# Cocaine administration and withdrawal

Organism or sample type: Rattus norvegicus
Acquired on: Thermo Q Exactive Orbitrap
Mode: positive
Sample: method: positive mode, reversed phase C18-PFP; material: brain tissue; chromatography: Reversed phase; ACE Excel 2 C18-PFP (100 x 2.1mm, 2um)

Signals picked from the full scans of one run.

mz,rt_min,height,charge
769.9,3.06,7.6e4,-
591.7,3.06,7.3e4,1
780.4,3.06,6.4e4,-
332.3,3.06,5.4e4,-
785.3,3.06,4.8e4,-
273.2,3.06,4.5e4,-
818.8,3.06,4.4e4,-
525.0,3.06,4.2e4,-
713.8,3.06,4.1e4,-
278.2,3.06,3.7e4,-
89.3,3.06,3.6e4,-
646.4,3.06,3.6e4,-
232.2,3.06,3.6e4,-
643.9,3.06,3.2e4,-
980.9,3.07,1.2e5,-
848.2,3.07,6.6e4,-
550.4,3.07,5.9e4,-
780.9,3.07,5.9e4,-
786.9,3.07,5.2e4,-
697.4,3.07,5.1e4,-
838.5,3.07,4.8e4,-
781.8,3.07,4.8e4,-
943.7,3.07,4.8e4,-
583.9,3.07,4.6e4,-
651.5,3.07,3.9e4,-
481.4,3.07,3.5e4,1
788.2,3.07,6.0e4,-
737.5,3.07,5.5e4,-
821.6,3.07,5.4e4,-
620.2,3.07,5.1e4,-
848.7,3.07,4.8e4,1
707.8,3.07,4.5e4,-
974.3,3.07,4.2e4,-
899.6,3.07,3.9e4,-
666.4,3.07,3.5e4,-
741.9,3.08,1.3e5,-
742.7,3.08,1.2e5,-
775.0,3.08,6.1e4,-
280.3,3.08,5.4e4,-
805.5,3.08,4.8e4,-
